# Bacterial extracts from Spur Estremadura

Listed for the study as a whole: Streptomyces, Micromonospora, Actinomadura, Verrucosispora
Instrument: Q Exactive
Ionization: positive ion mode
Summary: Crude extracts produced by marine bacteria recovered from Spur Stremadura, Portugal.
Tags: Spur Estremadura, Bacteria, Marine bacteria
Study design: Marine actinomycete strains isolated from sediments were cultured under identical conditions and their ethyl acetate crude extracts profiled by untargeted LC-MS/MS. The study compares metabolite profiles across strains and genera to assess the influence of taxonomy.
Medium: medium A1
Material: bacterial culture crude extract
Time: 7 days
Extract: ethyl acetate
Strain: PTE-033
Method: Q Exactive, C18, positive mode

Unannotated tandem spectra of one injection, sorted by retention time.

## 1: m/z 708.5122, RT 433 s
• [327.077,96]
• [383.140,261]
• [439.203,516]
• [495.266,999]
• [551.328,506]
• [607.391,562]
• [663.453,484]

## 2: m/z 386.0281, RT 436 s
• [87.044,16]
• [167.993,16]
• [203.143,15]
• [219.174,282]
• [265.045,999]
• [305.075,17]
• [305.105,17]
• [345.001,73]
• [345.237,203]

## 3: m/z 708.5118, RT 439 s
• [327.078,103]
• [383.140,246]
• [439.203,503]
• [495.266,999]
• [551.328,498]
• [607.391,531]
• [663.454,460]

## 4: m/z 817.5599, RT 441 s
• [171.005,27]
• [189.016,64]
• [245.079,11]
• [305.097,12]
• [305.125,10]
• [329.172,125]
• [371.168,17]
• [371.219,561]
• [469.329,999]
• [510.355,12]

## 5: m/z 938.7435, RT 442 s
• [85.102,104]
• [99.117,23]
• [141.164,39]
• [149.023,999]
• [167.034,319]
• [289.178,10]
• [307.190,74]
• [447.348,45]

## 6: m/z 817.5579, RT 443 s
• [143.107,16]
• [144.813,14]
• [171.005,20]
• [189.016,33]
• [300.806,17]
• [329.172,153]
• [371.168,37]
• [371.219,586]
• [440.437,16]
• [469.329,999]

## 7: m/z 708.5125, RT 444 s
• [310.192,10]
• [327.078,103]
• [381.320,12]
• [383.141,259]
• [439.203,500]
• [495.266,999]
• [551.329,545]
• [607.391,538]
• [607.491,20]
• [663.454,485]

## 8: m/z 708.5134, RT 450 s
• [133.086,40]
• [327.078,124]
• [380.315,45]
• [383.141,234]
• [439.203,475]
• [495.266,999]
• [551.329,502]
• [607.391,521]
• [637.387,62]
• [663.454,494]

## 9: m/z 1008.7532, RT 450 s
• [85.102,93]
• [87.045,119]
• [89.060,506]
• [125.132,129]
• [133.086,295]
• [135.117,380]
• [173.133,147]
• [177.164,284]
• [189.164,149]
• [259.242,999]

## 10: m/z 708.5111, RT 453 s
• [327.079,81]
• [381.317,60]
• [383.142,249]
• [439.203,516]
• [495.266,999]
• [551.328,506]
• [552.530,49]
• [607.391,572]
• [637.383,89]
• [663.453,461]

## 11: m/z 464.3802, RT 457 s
• [81.070,98]
• [83.086,46]
• [85.102,848]
• [95.086,170]
• [97.102,88]
• [127.149,101]
• [137.133,306]
• [149.023,999]
• [155.143,275]
• [167.034,70]

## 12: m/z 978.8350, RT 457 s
• [81.070,256]
• [93.071,103]
• [95.086,169]
• [109.102,132]
• [243.212,93]
• [263.237,96]
• [337.272,157]
• [599.503,999]
• [617.513,134]
• [879.742,692]

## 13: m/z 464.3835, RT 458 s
• [81.071,147]
• [83.086,39]
• [85.102,888]
• [95.086,238]
• [97.102,87]
• [127.148,161]
• [137.132,325]
• [149.023,999]
• [155.143,280]
• [167.034,53]

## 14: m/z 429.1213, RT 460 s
• [80.948,122]
• [95.086,43]
• [234.279,45]
• [265.043,43]
• [305.041,54]
• [305.077,106]
• [305.109,115]
• [328.299,44]
• [338.341,156]
• [371.163,999]

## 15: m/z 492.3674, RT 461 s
• [81.070,209]
• [85.102,999]
• [89.060,60]
• [95.086,234]
• [97.102,122]
• [127.148,240]
• [137.132,415]
• [149.023,987]
• [155.143,441]
• [275.164,92]

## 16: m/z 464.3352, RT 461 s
• [81.070,166]
• [83.086,50]
• [85.102,859]
• [95.086,287]
• [97.102,136]
• [127.148,141]
• [137.133,411]
• [149.023,999]
• [155.143,349]
• [275.163,42]

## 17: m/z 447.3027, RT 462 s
• [81.070,149]
• [83.086,42]
• [85.102,488]
• [95.086,207]
• [97.102,105]
• [137.133,292]
• [149.023,999]
• [155.143,152]
• [167.034,81]
• [384.330,78]

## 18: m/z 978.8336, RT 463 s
• [81.070,180]
• [95.086,241]
• [109.101,135]
• [263.237,97]
• [305.104,96]
• [337.275,188]
• [597.484,106]
• [599.504,999]
• [617.510,109]
• [879.743,651]

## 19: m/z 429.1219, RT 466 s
• [80.948,129]
• [102.873,30]
• [265.044,47]
• [338.341,127]
• [371.163,999]
• [388.180,72]

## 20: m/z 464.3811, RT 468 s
• [81.070,71]
• [83.086,32]
• [85.102,309]
• [95.086,68]
• [127.148,29]
• [137.132,125]
• [149.023,999]
• [155.143,74]
• [167.035,34]
• [400.688,20]

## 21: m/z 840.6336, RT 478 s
• [85.102,405]
• [113.133,50]
• [127.148,105]
• [149.023,999]
• [167.033,84]
• [261.148,35]
• [275.164,83]
• [293.174,83]
• [405.299,51]
• [419.315,66]

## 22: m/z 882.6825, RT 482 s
• [85.102,726]
• [86.114,44]
• [127.148,187]
• [149.023,999]
• [167.034,167]
• [275.163,149]
• [293.174,312]
• [378.222,62]
• [381.459,61]
• [419.314,377]

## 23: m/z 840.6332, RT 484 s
• [85.102,405]
• [113.133,25]
• [127.148,106]
• [149.023,999]
• [167.034,81]
• [261.149,27]
• [275.164,49]
• [293.174,67]
• [405.301,46]
• [419.316,55]

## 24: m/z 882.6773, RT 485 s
• [85.102,987]
• [127.148,246]
• [149.023,999]
• [167.034,175]
• [275.164,72]
• [293.176,263]
• [305.138,74]
• [305.165,42]
• [419.314,287]
• [460.809,37]

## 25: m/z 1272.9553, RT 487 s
• [85.102,781]
• [127.148,220]
• [149.023,999]
• [167.034,156]
• [275.164,86]
• [293.175,228]
• [419.316,344]

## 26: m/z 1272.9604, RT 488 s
• [85.102,747]
• [127.148,203]
• [149.023,999]
• [167.034,154]
• [275.164,90]
• [293.175,210]
• [419.316,309]

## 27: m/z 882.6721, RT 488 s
• [85.102,880]
• [127.148,246]
• [149.023,999]
• [167.034,204]
• [275.165,64]
• [293.174,237]
• [305.138,56]
• [305.166,40]
• [419.315,284]
• [869.971,35]

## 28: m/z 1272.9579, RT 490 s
• [85.102,711]
• [127.148,207]
• [149.023,999]
• [167.034,151]
• [275.164,86]
• [293.174,191]
• [419.315,304]

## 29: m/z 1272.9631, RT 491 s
• [85.102,741]
• [86.105,60]
• [127.148,196]
• [149.023,999]
• [150.027,108]
• [167.034,141]
• [275.164,82]
• [293.174,145]
• [419.315,195]
• [420.319,105]

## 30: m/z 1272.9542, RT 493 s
• [85.102,716]
• [127.148,205]
• [149.023,999]
• [167.034,115]
• [275.164,102]
• [293.174,163]
• [419.315,276]

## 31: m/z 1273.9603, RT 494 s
• [85.102,678]
• [86.105,52]
• [127.148,197]
• [149.023,999]
• [150.027,112]
• [167.034,104]
• [275.164,98]
• [293.174,136]
• [419.315,190]
• [420.319,91]

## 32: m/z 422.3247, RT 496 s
• [85.102,754]
• [86.105,460]
• [87.108,89]
• [128.152,43]
• [149.023,861]
• [150.027,999]
• [151.028,920]
• [152.031,329]
• [168.037,56]
• [169.039,65]

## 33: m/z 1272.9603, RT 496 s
• [85.102,597]
• [127.148,171]
• [149.023,999]
• [167.034,83]
• [275.164,110]
• [293.174,142]
• [419.315,228]

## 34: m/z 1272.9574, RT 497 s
• [85.102,542]
• [127.148,167]
• [149.023,999]
• [167.034,80]
• [275.164,103]
• [293.174,136]
• [419.315,214]

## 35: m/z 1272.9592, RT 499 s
• [85.102,558]
• [86.105,45]
• [127.148,167]
• [149.023,999]
• [150.027,116]
• [167.034,65]
• [275.164,93]
• [293.174,94]
• [419.315,151]
• [420.319,74]

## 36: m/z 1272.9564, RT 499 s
• [85.102,523]
• [127.148,152]
• [149.023,999]
• [167.034,58]
• [275.164,104]
• [293.174,104]
• [419.315,186]

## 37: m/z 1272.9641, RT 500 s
• [85.102,490]
• [127.148,160]
• [149.023,999]
• [167.034,58]
• [275.164,128]
• [293.174,101]
• [419.315,192]

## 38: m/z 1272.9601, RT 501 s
• [85.102,503]
• [127.148,147]
• [149.023,999]
• [167.034,50]
• [275.164,124]
• [293.174,93]
• [419.315,178]

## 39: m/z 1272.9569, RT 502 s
• [85.102,486]
• [127.148,150]
• [149.023,999]
• [167.034,49]
• [275.164,132]
• [293.174,83]
• [419.315,180]

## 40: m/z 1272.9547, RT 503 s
• [85.102,435]
• [127.148,129]
• [149.023,999]
• [167.034,45]
• [275.164,130]
• [293.174,76]
• [419.315,172]

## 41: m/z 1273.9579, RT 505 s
• [85.102,367]
• [86.105,34]
• [127.148,103]
• [149.023,999]
• [150.027,111]
• [167.034,36]
• [275.164,99]
• [293.174,59]
• [419.315,110]
• [420.319,52]

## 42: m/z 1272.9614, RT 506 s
• [85.102,310]
• [86.105,26]
• [127.148,91]
• [149.023,999]
• [150.027,115]
• [167.034,33]
• [275.164,84]
• [293.174,53]
• [419.315,95]
• [420.319,40]

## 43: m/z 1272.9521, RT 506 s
• [85.102,284]
• [127.148,90]
• [149.023,999]
• [167.034,30]
• [275.164,94]
• [293.174,63]
• [419.315,126]

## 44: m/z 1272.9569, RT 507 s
• [85.102,277]
• [127.148,84]
• [149.023,999]
• [167.034,30]
• [275.164,90]
• [293.174,58]
• [419.315,128]

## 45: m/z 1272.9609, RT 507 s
• [85.102,234]
• [127.148,71]
• [149.023,999]
• [167.034,26]
• [275.164,82]
• [293.174,56]
• [419.315,113]

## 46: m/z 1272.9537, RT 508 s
• [85.102,241]
• [127.148,74]
• [149.023,999]
• [167.034,27]
• [275.164,81]
• [293.174,56]
• [419.315,106]

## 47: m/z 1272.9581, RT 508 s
• [85.102,205]
• [127.148,65]
• [149.023,999]
• [167.034,26]
• [275.164,77]
• [293.174,53]
• [419.315,100]

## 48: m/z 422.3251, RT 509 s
• [85.102,303]
• [86.105,192]
• [87.108,37]
• [128.152,22]
• [149.023,849]
• [150.027,999]
• [151.028,906]
• [152.031,324]
• [168.038,21]
• [169.039,31]

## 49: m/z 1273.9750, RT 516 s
• [85.102,138]
• [127.148,44]
• [149.023,999]
• [150.027,112]
• [167.034,15]
• [275.164,69]
• [276.168,25]
• [293.174,30]
• [419.315,66]
• [420.318,24]

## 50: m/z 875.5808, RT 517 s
• [218.988,57]
• [305.167,101]
• [305.194,99]
• [441.298,692]
• [442.301,773]
• [443.302,462]
• [455.312,568]
• [456.317,796]
• [457.267,999]
• [457.329,364]

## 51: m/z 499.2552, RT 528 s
• [80.948,999]
• [139.875,59]
• [305.145,93]
• [305.174,158]
• [305.203,108]
• [305.235,53]
• [316.178,54]
• [371.162,151]
• [441.297,910]
• [491.001,63]

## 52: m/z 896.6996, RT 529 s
• [85.102,390]
• [127.148,84]
• [149.023,999]
• [167.034,71]
• [275.165,70]
• [293.174,94]
• [305.146,100]
• [305.175,124]
• [305.204,104]
• [433.330,78]
